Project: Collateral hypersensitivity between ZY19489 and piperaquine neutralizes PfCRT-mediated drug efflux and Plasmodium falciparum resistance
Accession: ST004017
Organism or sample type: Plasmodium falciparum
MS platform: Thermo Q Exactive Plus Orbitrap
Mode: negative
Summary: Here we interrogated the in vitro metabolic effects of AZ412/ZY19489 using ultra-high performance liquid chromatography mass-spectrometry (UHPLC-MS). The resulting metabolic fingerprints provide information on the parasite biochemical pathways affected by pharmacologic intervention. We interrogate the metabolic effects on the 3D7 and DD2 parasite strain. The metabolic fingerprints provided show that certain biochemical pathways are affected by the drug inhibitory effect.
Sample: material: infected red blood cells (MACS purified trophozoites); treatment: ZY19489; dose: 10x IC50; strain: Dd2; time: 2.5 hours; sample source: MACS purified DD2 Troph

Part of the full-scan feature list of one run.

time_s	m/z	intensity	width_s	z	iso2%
1172	439.355	3.7e5	6	1	-
1172	265.193	2.9e5	21	-	-
1172	327.237	2.6e5	6	-	-
1172	416.277	1.6e5	6	-	-
1172	951.258	1.4e5	6	-	-
1172	479.386	1.3e5	6	-	-
1172	456.259	9.4e4	3	-	-
1172	486.355	8.6e4	2	-	-
1173	306.208	4.6e5	6	1	-
1173	250.145	3.6e5	6	-	-
1173	302.234	3.0e5	7	-	-
1173	379.224	1.7e5	8	-	-
1173	753.258	1.7e5	5	-	-
1173	499.376	1.4e5	5	-	-
1173	630.366	1.3e5	3	-	-
1173	353.318	1.1e5	11	-	-
1173	420.240	1.0e5	62	-	-
1173	302.190	9.7e4	3	-	-
1173	483.381	8.1e4	7	-	-
1173	403.297	7.8e4	4	-	-
1173	418.261	7.8e4	11	-	-
1173	441.298	7.7e4	26	-	-
1173	320.208	7.4e4	3	-	-
1173	362.246	6.9e4	3	-	-
1173	411.323	6.6e4	6	-	-
1174	322.186	4.1e5	4	-	-
1174	363.230	2.8e5	6	1	-
1174	382.224	2.6e5	38	-	-
1174	294.219	2.1e5	5	-	-
1174	321.189	1.9e5	4	-	-
1174	283.239	1.8e5	6	-	-
1174	480.345	1.7e5	6	-	-
1174	346.224	1.6e5	21	-	-
1174	317.224	1.5e5	5	-	-
1174	279.172	1.3e5	5	-	-
1174	424.235	1.2e5	33	-	-
1174	319.216	1.1e5	10	-	-
1174	420.223	8.5e4	2	-	-
1174	278.213	7.7e4	9	-	-
1174	375.229	7.7e4	33	-	-
1174	509.396	7.4e4	7	-	-
1174	298.164	7.4e4	2	-	-
1174	403.190	7.3e4	3	-	-
1174	269.176	7.2e4	6	-	-
1174	405.253	7.2e4	4	-	-
1174	438.250	7.2e4	25	-	-
1174	429.334	6.6e4	6	-	-
1174	365.209	6.5e4	9	-	-
1174	356.264	6.5e4	6	-	-
1174	288.218	5.0e5	5	1	-
1174	449.151	4.4e5	5	1	-
1174	364.214	4.0e5	13	1	-
1174	395.328	2.8e5	5	-	-
1174	301.206	1.2e5	4	-	-
1174	537.392	1.0e5	7	-	-
1174	317.201	8.6e4	3	-	-
1174	482.397	8.3e4	2	-	-
1174	357.248	8.2e4	12	-	-
1174	402.229	7.0e4	3	-	-
1174	340.250	6.6e4	3	-	-
1174	358.261	6.6e4	3	-	-
1175	325.250	4.8e5	5	1	-
1175	391.274	3.4e5	5	-	-
1175	268.156	2.2e5	7	-	-
1175	336.195	1.2e5	6	-	-
1175	393.271	9.3e4	4	-	-
1175	356.200	8.0e4	3	-	-
1175	407.269	7.0e4	2	-	-
1175	250.182	1.8e5	17	-	-
1175	349.214	1.6e5	6	-	-
1175	418.293	1.2e5	4	-	-
1175	740.511	1.1e5	4	-	-
1175	348.201	8.4e4	3	-	-
1175	596.500	6.8e4	3	-	-
1176	378.229	3.5e5	32	-	-
1176	367.246	2.8e5	6	-	-
1176	346.260	2.7e5	5	-	-
1176	592.543	2.6e5	4	1	-
1176	362.218	1.6e5	5	-	-
1176	412.235	1.0e5	34	-	-
1176	539.407	9.2e4	2	-	-
1176	361.221	9.1e4	3	-	-
1176	406.243	9.1e4	9	-	-
1176	627.533	8.5e4	3	-	-
1176	656.486	8.3e4	5	-	-
1176	432.331	4.7e5	6	1	-
1176	408.310	4.6e5	6	1	-
1176	609.522	3.3e5	5	1	-
1176	500.281	3.0e5	6	-	-
1176	647.538	2.9e5	4	1	-
1176	625.517	2.6e5	5	1	-
1176	607.506	1.7e5	5	-	-
1176	583.506	1.6e5	3	-	-
1176	544.287	1.3e5	6	-	-
1176	608.538	1.3e5	4	-	-
1176	664.455	1.0e5	5	-	-
1176	268.228	1.0e5	5	-	-
1176	684.616	9.1e4	3	-	-
1176	308.260	6.4e4	5	-	-
1177	723.565	4.2e5	3	1	-
1177	637.455	2.3e5	5	1	-
1177	386.328	2.2e5	6	-	-
1177	403.237	1.7e5	6	-	-
1177	675.603	1.6e5	4	-	-
1177	649.554	1.6e5	5	-	-
1177	611.538	1.5e5	5	-	-
1177	624.460	1.5e5	5	-	-
1177	362.284	1.4e5	5	-	-
1177	716.536	1.3e5	3	-	-
1177	663.470	1.3e5	6	-	-
1177	694.575	1.3e5	3	-	-
1177	648.460	1.3e5	6	-	-
1177	681.518	9.6e4	4	-	-
1177	354.285	8.3e4	8	-	-
1177	555.475	8.0e4	4	-	-
1177	485.433	7.7e4	2	-	-
1177	271.203	6.9e4	4	-	-
1178	667.502	5.5e5	5	1	-
1178	666.471	4.1e5	5	1	-
1178	449.264	3.9e5	6	1	-
1178	430.256	3.7e5	6	-	-
1178	501.277	3.7e5	6	1	-
1178	338.234	3.1e5	46	-	-
1178	668.486	2.7e5	4	1	-
1178	576.402	2.7e5	5	1	-
1178	422.295	2.5e5	6	-	-
1178	757.511	2.4e5	4	1	-
1178	721.550	2.2e5	5	1	-
1178	543.225	2.0e5	5	-	-
1178	716.557	2.0e5	4	1	-
1178	688.492	1.8e5	5	-	-
1178	719.534	1.7e5	5	-	-
1178	593.527	1.1e5	6	-	-
1178	718.504	1.1e5	5	-	-
1178	709.513	1.0e5	3	-	-
1178	692.487	9.3e4	3	-	-
1178	680.596	9.1e4	5	-	-
1178	356.318	8.4e4	2	-	-
1178	739.561	8.3e4	4	-	-
1178	333.232	7.7e4	3	-	-
1178	772.549	7.3e4	3	-	-
1178	543.291	6.8e4	3	-	-
1178	402.265	6.7e4	3	-	-
1178	422.275	6.5e4	5	-	-
1178	471.292	3.2e5	5	-	-
1178	652.492	2.9e5	5	1	-
1178	690.507	2.5e5	5	1	-
1178	665.523	1.6e5	3	-	-
1178	545.283	1.5e5	5	-	-
1178	663.508	1.1e5	3	-	-
1178	487.301	9.9e4	5	-	-
1178	680.486	9.3e4	4	-	-
1178	707.496	8.8e4	3	-	-
1178	565.207	8.8e4	5	-	-
1178	526.496	8.8e4	5	-	-
1178	402.340	8.4e4	3	-	-
1178	371.327	8.2e4	7	-	-
1178	678.471	7.9e4	4	-	-
1179	634.481	1.4e5	5	-	-
1179	568.434	1.3e5	3	-	-
1179	326.264	1.3e5	4	-	-
1179	675.533	1.1e5	3	-	-
1179	595.506	9.6e4	7	-	-
1179	314.217	7.1e4	3	-	-
1179	703.539	4.0e5	5	1	-
1179	398.211	3.3e5	6	1	35
1179	260.187	2.8e5	5	-	-
1179	336.291	2.7e5	5	-	-
1179	636.460	1.7e5	6	-	-
1179	367.304	1.1e5	5	-	-
1179	665.487	1.0e5	5	-	-
1179	274.181	8.9e4	4	-	-
1179	425.230	8.4e4	4	-	-
1179	650.548	7.6e4	3	-	-
1179	707.534	6.4e4	3	-	-
1180	359.292	4.3e5	7	1	-
1180	384.195	2.3e5	6	-	-
1180	441.407	1.8e5	5	-	-
1180	782.711	1.2e5	7	2	-
1180	299.271	1.1e5	6	-	-
1180	377.208	1.1e5	6	-	-
1180	359.228	7.3e4	4	-	-
1180	316.192	6.5e4	7	-	-
1180	257.176	1.5e5	5	-	-
1180	301.250	1.4e5	15	-	-
1180	411.251	1.2e5	43	-	-
1180	461.182	1.2e5	3	-	-
1180	426.323	9.2e4	5	-	-
1180	495.260	8.5e4	3	-	-
1180	484.412	8.1e4	6	-	-
1180	691.501	8.0e4	5	-	-
1180	251.177	7.1e4	10	-	-
1181	636.533	2.9e5	6	1	-
1181	263.213	2.9e5	6	-	-
1181	341.318	6.8e4	3	-	-
1182	262.181	2.7e5	13	-	-
1182	384.276	2.4e5	7	-	-
1182	430.301	8.6e4	7	-	-
1182	343.297	7.7e4	7	-	-
1182	403.231	7.0e4	3	-	-
1183	355.225	5.3e5	7	1	21
1183	280.180	4.9e5	5	-	-
1183	372.214	4.8e5	5	1	17
1183	323.235	4.4e5	6	1	-
1183	294.208	4.1e5	18	1	56
1183	410.339	3.5e5	5	1	-
1183	536.371	3.0e5	5	1	-
1183	395.256	2.5e5	54	-	-
1183	608.429	2.0e5	4	-	-
1183	339.266	1.8e5	10	-	-
1183	293.188	1.8e5	8	-	-
1183	404.227	1.7e5	6	-	-
1183	250.153	1.6e5	5	-	-
1183	578.418	1.6e5	8	-	-
1183	592.434	1.5e5	4	-	-
1183	398.266	1.4e5	12	-	-
1183	373.244	1.4e5	7	-	-
1183	413.339	1.2e5	14	-	-
1183	469.329	1.2e5	10	-	-
1183	437.266	1.1e5	59	-	-
1183	359.212	1.1e5	6	-	-
1183	609.460	1.0e5	3	-	-
1183	375.229	9.7e4	31	-	-
1183	298.239	9.5e4	22	-	-
1183	313.222	9.4e4	11	-	-
1183	275.129	8.6e4	2	-	-
1183	381.313	8.3e4	15	-	-
1183	702.508	8.2e4	4	-	-
1183	356.264	7.8e4	5	-	-
1183	359.235	7.1e4	3	-	-
1183	406.279	7.0e4	9	-	-
1183	291.161	6.7e4	5	-	-
1183	279.161	2.3e5	6	-	-
1183	336.182	6.9e4	6	-	-
1184	286.203	4.6e5	5	1	-
1184	355.297	4.5e5	6	1	-
1184	316.229	2.5e5	5	-	-
1184	470.397	2.4e5	9	-	-
1184	405.259	1.3e5	16	-	-
1184	331.180	1.2e5	7	-	-
1184	385.235	1.1e5	13	-	-
1184	304.156	1.0e5	7	-	-
1184	258.171	1.0e5	5	-	-
1184	514.285	9.6e4	3	-	-
1184	293.140	9.5e4	3	-	-
1184	283.239	8.6e4	7	-	-
1184	358.216	8.4e4	18	-	-
1184	349.250	6.2e5	8	1	-
1184	449.151	5.4e5	5	1	-
1184	336.219	3.8e5	27	1	-
1184	370.216	3.4e5	5	1	-
1184	335.211	3.2e5	14	-	-
1184	373.235	3.0e5	5	-	-
1184	396.240	2.7e5	15	-	-
1184	385.179	2.3e5	4	-	-
1184	369.313	1.8e5	6	-	-
1184	644.466	1.6e5	3	-	-
1184	661.554	1.6e5	6	-	-
1184	385.227	1.5e5	6	-	-
1184	418.292	1.5e5	6	-	-
1184	388.233	1.3e5	5	-	-
1184	337.208	1.0e5	11	-	-
1184	367.225	1.0e5	14	-	-
1184	397.235	9.7e4	54	-	-
1184	423.251	9.5e4	63	-	-
1184	387.251	8.8e4	7	-	-
1184	747.566	8.8e4	2	-	-
1184	410.275	8.7e4	11	-	-
1184	481.293	8.7e4	10	-	-
1184	443.350	8.2e4	6	-	-
1184	372.259	8.0e4	7	-	-
1184	356.318	7.7e4	3	-	-
1184	388.251	7.5e4	3	-	-
1184	561.392	7.4e4	3	-	-
1184	269.224	7.1e4	3	-	-
1184	368.318	7.0e4	3	-	-
1184	322.167	6.9e4	2	-	-
1184	286.166	6.5e4	3	-	-
1185	440.264	2.5e5	6	-	-
1185	494.397	1.5e5	6	-	-
1185	325.203	1.1e5	14	-	-
1185	439.267	1.0e5	3	-	-
1185	333.227	8.3e4	6	-	-
1186	413.266	1.6e5	44	-	-
1186	371.256	4.2e5	18	-	-
1186	256.229	4.1e5	5	1	-
1186	322.239	2.8e5	14	-	-
1186	318.229	1.9e5	7	-	-
1186	386.211	7.9e4	6	-	-
1186	341.209	7.4e4	10	-	-
1187	364.250	6.2e5	9	1	-
1187	392.209	3.9e5	5	1	-
1187	305.209	3.0e5	5	-	-
1187	296.223	2.6e5	6	-	-
1187	347.234	2.3e5	31	-	-
1187	393.349	2.0e5	6	-	-
1187	478.318	1.5e5	7	-	-
1187	435.270	1.5e5	5	-	-
1187	292.205	1.4e5	5	-	-
1187	354.240	1.4e5	6	-	-
1187	376.214	1.3e5	64	-	-
1187	526.459	1.3e5	37	-	-
1187	331.232	1.2e5	17	-	-
1187	294.219	1.1e5	5	-	-
1187	415.355	9.8e4	9	-	-
1187	361.227	9.7e4	8	-	-
1187	434.274	9.4e4	3	-	-
1187	293.224	9.3e4	7	-	-
1187	375.243	9.2e4	10	-	-
1187	281.188	9.2e4	9	-	-
1187	416.302	8.9e4	3	-	-
1187	345.240	8.4e4	6	-	-
1187	438.250	8.1e4	15	-	-
1187	583.543	7.3e4	2	-	-
1187	280.228	7.2e4	3	-	-
1187	429.326	6.9e4	2	-	-
1187	544.967	6.1e5	4	1	-
1187	358.239	2.9e5	5	1	-
1187	408.324	1.2e5	6	-	-
1187	293.196	1.0e5	6	-	-
1187	343.213	1.0e5	3	-	-
1187	345.276	7.7e4	5	-	-
1187	440.322	7.3e4	8	-	-
1188	951.258	1.5e5	7	1	-
1188	340.228	1.2e5	5	-	-
1188	507.344	7.0e4	6	-	-
1188	285.126	4.8e5	5	1	-
1188	418.261	3.8e5	6	1	-
1188	330.248	2.1e5	8	-	-
1188	323.271	2.1e5	6	-	-
1188	386.255	1.9e5	19	-	-
1188	283.111	1.8e5	3	-	-
1188	265.145	1.8e5	5	-	-
1188	316.169	1.7e5	6	-	-
1188	389.245	1.7e5	17	-	-
1188	431.313	1.7e5	18	-	-
1188	394.216	1.4e5	5	-	-
1188	428.266	1.4e5	13	-	-
1188	523.339	9.9e4	4	-	-
1188	357.192	7.7e4	3	-	-
1188	400.271	7.4e4	14	-	-
1188	391.225	6.7e4	5	-	-
1189	464.302	4.0e5	5	1	-
1189	384.240	3.5e5	7	1	-
1189	362.282	3.4e5	5	1	-
1189	365.197	2.5e5	5	-	-
1189	467.266	2.4e5	4	-	-
1189	307.203	2.0e5	5	-	-
1189	425.267	1.9e5	11	-	-
1189	390.230	1.8e5	23	-	-
1189	332.182	1.4e5	5	-	-
1189	377.245	1.4e5	49	-	-
1189	526.496	1.4e5	5	-	-
1189	362.246	1.2e5	7	-	-
1189	276.197	9.9e4	11	-	-
1189	407.269	9.1e4	11	-	-
1189	376.233	8.6e4	3	-	-
1189	445.272	8.5e4	51	-	-
1189	452.266	8.4e4	13	-	-
1189	345.219	8.1e4	19	-	-
1189	431.292	7.5e4	13	-	-
1189	424.291	7.1e4	9	-	-
1189	469.438	6.9e4	12	-	-
1190	330.185	4.9e5	5	-	-
1190	459.203	2.9e5	5	-	-
1190	253.218	1.8e5	16	-	-
1190	449.174	1.7e5	4	-	-
1190	431.221	1.6e5	5	-	-
1190	317.245	1.2e5	5	-	-
1190	463.282	1.0e5	72	-	-
1190	325.222	9.8e4	5	-	-
1190	429.334	9.7e4	9	-	-
1190	426.298	9.0e4	5	-	-
1190	528.475	8.8e4	12	-	-
1190	394.272	8.7e4	11	-	-
1190	331.173	8.6e4	12	-	-
1190	356.264	6.9e4	2	-	-
1190	307.156	8.5e4	3	-	-
1190	440.339	8.1e4	2	-	-
1190	448.271	7.4e4	14	-	-
1191	318.185	6.3e5	6	1	38
1191	722.559	1.4e5	3	-	-
1191	285.227	1.0e5	5	-	-
1191	388.251	8.6e4	4	-	-
1191	621.522	5.5e5	5	1	-
1191	740.512	5.5e5	5	1	-
1191	262.145	4.0e5	5	1	-
1191	271.211	2.5e5	10	-	-
1191	607.507	2.0e5	6	-	-
1191	509.360	1.3e5	9	-	-
1191	255.197	1.2e5	10	-	-
1191	398.275	1.0e5	30	-	-
1191	650.476	8.3e4	7	-	-
1191	431.256	7.7e4	15	-	-
1191	269.224	7.2e4	3	-	-
1192	431.335	5.4e5	6	1	47
1192	408.310	5.2e5	5	1	-
1192	457.402	5.2e5	6	1	-
1192	290.177	3.3e5	14	-	-
1192	422.295	2.2e5	5	-	-
